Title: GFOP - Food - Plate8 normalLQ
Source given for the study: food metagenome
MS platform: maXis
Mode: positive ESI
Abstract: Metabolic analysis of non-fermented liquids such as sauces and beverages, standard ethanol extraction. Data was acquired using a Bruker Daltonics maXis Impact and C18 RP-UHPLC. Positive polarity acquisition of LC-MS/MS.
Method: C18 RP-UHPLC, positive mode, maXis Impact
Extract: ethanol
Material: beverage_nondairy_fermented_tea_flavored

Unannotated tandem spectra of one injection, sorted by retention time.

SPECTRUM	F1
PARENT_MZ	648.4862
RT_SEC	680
|m/z (Th)|RelativeIntensity|
|---:|---:|
|648.4862|999|
|646.4888|88|
|645.4934|158|
|324.2967|26|
|235.1729|24|
//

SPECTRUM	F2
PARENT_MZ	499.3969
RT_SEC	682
|m/z (Th)|RelativeIntensity|
|---:|---:|
|499.3967|999|
|496.5766|119|
|365.1045|23|
|203.0501|34|
//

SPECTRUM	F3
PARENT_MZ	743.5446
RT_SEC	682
|m/z (Th)|RelativeIntensity|
|---:|---:|
|743.5469|999|
|741.4887|50|
|740.2587|74|
|740.0095|136|
|739.7360|69|
|377.2190|51|
|333.1867|52|
|289.1642|44|
//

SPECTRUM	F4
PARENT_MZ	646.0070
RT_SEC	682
|m/z (Th)|RelativeIntensity|
|---:|---:|
|643.5101|999|
|203.0532|447|
//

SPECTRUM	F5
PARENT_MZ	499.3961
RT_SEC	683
|m/z (Th)|RelativeIntensity|
|---:|---:|
|499.3966|999|
|496.5726|130|
|203.0563|29|
//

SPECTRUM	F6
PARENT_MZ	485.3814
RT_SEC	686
|m/z (Th)|RelativeIntensity|
|---:|---:|
|485.3808|999|
|203.0546|36|
|138.9020|42|
//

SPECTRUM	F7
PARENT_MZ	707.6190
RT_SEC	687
|m/z (Th)|RelativeIntensity|
|---:|---:|
|707.6182|999|
|706.0309|31|
|705.5338|29|
|704.5402|52|
|203.0521|91|
//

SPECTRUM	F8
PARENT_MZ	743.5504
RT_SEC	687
|m/z (Th)|RelativeIntensity|
|---:|---:|
|743.5475|999|
|740.5045|58|
|740.2533|125|
|740.0047|104|
|739.7529|111|
|377.2213|45|
|374.2197|56|
|323.2963|83|
//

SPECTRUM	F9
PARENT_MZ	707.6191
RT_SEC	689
|m/z (Th)|RelativeIntensity|
|---:|---:|
|707.6154|999|
|706.0148|32|
|705.5275|37|
|705.4671|18|
|704.5409|28|
|203.0490|28|
|190.9017|24|
//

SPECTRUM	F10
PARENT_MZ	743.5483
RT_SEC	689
|m/z (Th)|RelativeIntensity|
|---:|---:|
|743.5440|999|
|740.2610|157|
|740.0026|148|
|739.7553|173|
|739.5031|53|
|728.7441|55|
|728.5006|62|
|727.9925|44|
|323.2898|56|
|169.1944|49|
//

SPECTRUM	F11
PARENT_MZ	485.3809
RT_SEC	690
|m/z (Th)|RelativeIntensity|
|---:|---:|
|485.3813|999|
|483.3926|35|
|190.9019|29|
|80.9497|38|
//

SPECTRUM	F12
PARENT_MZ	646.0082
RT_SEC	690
|m/z (Th)|RelativeIntensity|
|---:|---:|
|643.5079|999|
|642.9937|402|
|507.3617|417|
|323.2958|633|
//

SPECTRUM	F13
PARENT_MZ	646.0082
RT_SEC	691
|m/z (Th)|RelativeIntensity|
|---:|---:|
|643.5203|983|
|643.2128|688|
|642.9743|647|
|323.2921|999|
//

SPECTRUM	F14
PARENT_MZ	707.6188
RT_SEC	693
|m/z (Th)|RelativeIntensity|
|---:|---:|
|707.6172|999|
|705.5222|16|
|704.5421|24|
|451.3773|25|
|298.2835|12|
|203.0512|31|
|144.0721|12|
//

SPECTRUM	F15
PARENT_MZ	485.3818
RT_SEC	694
|m/z (Th)|RelativeIntensity|
|---:|---:|
|485.3810|999|
|203.0511|40|
//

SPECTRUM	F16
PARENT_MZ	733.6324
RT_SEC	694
|m/z (Th)|RelativeIntensity|
|---:|---:|
|733.6331|999|
|732.0403|21|
|731.5609|94|
|731.0394|108|
|730.5397|141|
|730.0568|21|
|691.9581|20|
|584.3905|22|
|532.6905|22|
|468.3033|20|
|333.1911|19|
//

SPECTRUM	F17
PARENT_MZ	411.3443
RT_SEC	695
|m/z (Th)|RelativeIntensity|
|---:|---:|
|411.3441|999|
|410.4712|130|
//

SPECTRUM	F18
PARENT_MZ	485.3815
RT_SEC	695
|m/z (Th)|RelativeIntensity|
|---:|---:|
|485.3818|999|
|485.2973|29|
//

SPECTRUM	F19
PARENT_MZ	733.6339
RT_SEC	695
|m/z (Th)|RelativeIntensity|
|---:|---:|
|733.6321|999|
|732.0392|19|
|731.5587|67|
|731.0352|90|
|730.5410|124|
|667.4421|16|
|583.3860|17|
|532.6905|16|
|455.2980|19|
|451.3785|20|
//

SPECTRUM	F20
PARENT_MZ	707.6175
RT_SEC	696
|m/z (Th)|RelativeIntensity|
|---:|---:|
|707.6168|999|
|705.5220|21|
|705.4645|14|
|704.5432|29|
|451.3719|14|
|203.0516|27|
|175.1311|11|
//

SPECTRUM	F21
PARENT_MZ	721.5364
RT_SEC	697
|m/z (Th)|RelativeIntensity|
|---:|---:|
|721.5339|999|
|719.8822|51|
|719.5314|77|
|719.4871|60|
|719.2667|54|
|719.0811|51|
|718.8812|85|
|718.5490|94|
|717.9871|45|
|717.7460|70|
|333.1924|47|
|323.2973|78|
|289.1580|65|
//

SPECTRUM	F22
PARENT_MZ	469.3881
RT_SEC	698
|m/z (Th)|RelativeIntensity|
|---:|---:|
|469.3863|999|
|467.5360|199|
|466.5341|295|
//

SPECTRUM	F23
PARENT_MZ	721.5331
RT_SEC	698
|m/z (Th)|RelativeIntensity|
|---:|---:|
|721.5331|999|
|719.5365|74|
|719.4896|64|
|719.0416|79|
|718.6816|50|
|718.5539|80|
|717.9933|76|
|717.7401|65|
|583.8941|41|
|494.0529|43|
|389.2207|52|
|365.1033|46|
|333.1848|59|
|323.2933|42|
|289.1680|45|
|203.0506|61|
//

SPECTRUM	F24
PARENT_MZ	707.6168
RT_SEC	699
|m/z (Th)|RelativeIntensity|
|---:|---:|
|707.6174|999|
|706.0295|12|
|705.5190|21|
|704.5405|23|
|451.3716|32|
|323.2881|10|
|297.2794|13|
|203.0531|27|
//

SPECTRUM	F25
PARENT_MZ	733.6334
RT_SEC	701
|m/z (Th)|RelativeIntensity|
|---:|---:|
|733.6326|999|
|731.5523|40|
|731.0451|35|
|730.5412|31|
|717.2355|13|
|691.7425|8|
|554.3582|8|
|451.3737|17|
//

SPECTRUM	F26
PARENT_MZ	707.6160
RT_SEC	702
|m/z (Th)|RelativeIntensity|
|---:|---:|
|707.6166|999|
|705.9775|13|
|705.4800|13|
|704.5325|27|
|663.4440|11|
|451.3782|15|
|438.2841|10|
|377.2143|10|
|333.1895|16|
|203.0527|19|
|190.9061|15|
//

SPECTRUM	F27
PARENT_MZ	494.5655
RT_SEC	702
|m/z (Th)|RelativeIntensity|
|---:|---:|
|494.5669|999|
|298.3418|27|
//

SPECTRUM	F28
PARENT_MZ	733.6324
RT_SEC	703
|m/z (Th)|RelativeIntensity|
|---:|---:|
|733.6329|999|
|731.5718|17|
|731.5405|14|
|731.0389|18|
|730.5457|30|
|717.4902|7|
|451.3767|14|
|438.2842|6|
|323.2892|9|
//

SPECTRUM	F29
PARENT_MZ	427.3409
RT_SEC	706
|m/z (Th)|RelativeIntensity|
|---:|---:|
|427.3395|999|
|425.3488|18|
|203.0532|52|
|135.0021|23|
//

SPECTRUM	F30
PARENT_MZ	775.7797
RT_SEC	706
|m/z (Th)|RelativeIntensity|
|---:|---:|
|775.7774|999|
|774.0668|114|
|774.0245|89|
|773.5696|163|
|772.5242|67|
|215.1445|54|
//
